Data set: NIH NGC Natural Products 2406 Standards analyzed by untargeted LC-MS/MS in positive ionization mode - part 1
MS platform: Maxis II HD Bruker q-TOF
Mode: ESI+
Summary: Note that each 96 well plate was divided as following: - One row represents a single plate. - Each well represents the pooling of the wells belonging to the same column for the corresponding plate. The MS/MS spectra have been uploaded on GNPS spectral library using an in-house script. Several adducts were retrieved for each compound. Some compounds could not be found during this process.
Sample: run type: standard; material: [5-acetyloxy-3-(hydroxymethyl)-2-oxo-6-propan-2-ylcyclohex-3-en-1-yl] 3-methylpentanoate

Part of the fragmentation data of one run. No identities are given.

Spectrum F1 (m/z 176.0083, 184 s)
80.9932=4; 86.0028=32; 86.9968=11; 87.9919=2; 90.0207=2; 95.0095=100; 95.9982=9; 97.0043=3; 97.9964=3; 104.0131=56;
107.0129=3; 116.0042=15; 116.9971=6; 117.9898=3; 125.0087=7; 126.0065=3; 146.0069=4

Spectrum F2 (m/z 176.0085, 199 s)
77.0009=12; 77.9869=5; 85.9994=11; 86.9928=20; 90.0522=3; 95.0092=100; 95.0976=5; 95.1183=2; 96.0015=11; 96.0802=3;
97.0044=8; 104.0133=28; 105.0153=3; 109.9866=3; 116.0065=31; 118.9917=2; 136.9577=2; 146.0083=5

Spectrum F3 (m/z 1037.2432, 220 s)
231.0439=14; 236.0278=27; 259.9962=12; 260.0698=100; 261.0656=73; 393.0808=16; 426.1760=12; 447.1039=12; 517.1089=31; 518.1125=29;
519.1291=74; 520.1159=18; 520.1611=26; 520.2228=17; 522.2471=23; 534.3067=16; 538.2150=25; 539.2342=23

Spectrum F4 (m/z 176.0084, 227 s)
76.9977=4; 77.9864=12; 86.0022=17; 86.9931=10; 88.9286=4; 95.0083=100; 95.9965=4; 100.9829=3; 104.0144=73; 105.0126=4;
107.0005=9; 116.0047=22; 117.0055=3; 118.9972=3; 124.9895=4; 125.0118=5; 145.9639=3; 146.0059=7

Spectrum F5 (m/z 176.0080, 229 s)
72.9349=4; 76.9995=7; 77.9872=5; 86.0037=27; 86.9750=5; 86.9919=4; 95.0087=100; 95.9919=7; 97.0031=14; 100.9383=5;
104.0144=47; 106.0124=7; 116.0042=18; 117.9994=4; 118.9429=4; 125.0097=18; 136.9576=4; 146.0103=12

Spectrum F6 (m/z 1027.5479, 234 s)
178.0473=9; 216.0648=27; 218.0803=5; 262.0693=15; 272.1279=7; 276.0871=13; 290.0651=10; 318.1338=5; 322.0899=17; 340.1880=5;
408.2526=97; 409.2558=23; 436.2461=7; 454.2584=17; 468.2736=34; 469.2789=10; 514.2795=100; 515.2812=23

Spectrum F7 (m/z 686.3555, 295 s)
100.0840=6; 165.0885=9; 166.0933=5; 186.0649=16; 187.0695=7; 229.0844=7; 245.0751=4; 247.0885=5; 260.1048=3; 285.1429=12;
287.1618=5; 288.1704=4; 364.1884=7; 421.2383=4; 422.2326=6; 569.2662=7; 570.2626=5; 686.3605=100

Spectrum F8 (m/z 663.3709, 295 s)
99.0715=12; 125.0972=12; 147.0784=9; 165.0904=100; 166.0919=22; 200.0287=9; 207.0980=15; 220.9088=11; 311.2940=8; 323.1656=8;
347.1774=5; 384.7623=12; 487.0973=5; 524.4695=8; 546.3022=9; 547.4694=7; 574.9849=8

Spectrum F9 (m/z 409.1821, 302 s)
86.0971=5; 88.0203=3; 89.0403=2; 116.0532=63; 117.9099=2; 128.1455=9; 129.1383=3; 148.0242=3; 172.1148=100; 172.8560=3;
173.1207=10; 178.0537=3; 204.0859=53; 205.0910=4; 273.1035=2

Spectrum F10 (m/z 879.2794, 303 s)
116.0521=22; 117.0552=2; 128.1435=2; 172.1150=41; 173.1187=6; 286.0322=4; 471.1052=100; 472.1069=16; 473.1017=23

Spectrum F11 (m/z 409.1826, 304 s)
113.1330=4; 116.0519=56; 128.1437=11; 137.0951=7; 148.0139=8; 172.1149=100; 173.0487=5; 204.0879=53; 219.8685=3; 268.3065=6

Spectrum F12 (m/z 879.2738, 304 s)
116.0518=27; 128.1425=4; 172.1134=43; 173.1190=4; 175.2272=1; 177.0885=1; 208.0701=2; 268.0249=1; 286.0330=4; 288.0276=1;
471.1020=100; 472.1058=12; 472.9967=1; 473.0996=19

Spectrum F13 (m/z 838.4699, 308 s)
99.0811=14; 165.0910=57; 296.1648=100; 297.1710=72; 338.1739=11; 339.1858=18; 340.1900=15; 473.2830=24; 504.2775=18; 564.2982=15;
602.3482=26; 662.3754=61; 663.3666=23; 680.3919=16; 681.3903=12; 778.4601=88; 779.4520=20; 838.4733=86

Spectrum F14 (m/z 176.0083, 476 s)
76.9996=4; 77.9881=3; 86.0027=35; 86.9903=7; 87.9997=2; 94.9840=3; 95.0090=100; 96.0002=15; 104.0140=49; 105.0135=2;
107.0009=5; 107.9912=2; 116.0055=21; 117.9971=2; 118.9894=3; 125.0112=14; 137.0021=3; 146.0066=14

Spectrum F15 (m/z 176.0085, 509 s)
79.0198=3; 86.0029=48; 86.0418=4; 86.9893=10; 94.9867=4; 95.0079=100; 95.9987=6; 99.0045=4; 104.0146=41; 106.9989=9;
116.0068=19; 118.9440=5; 118.9911=4; 125.0082=9; 126.0078=5; 146.0070=9
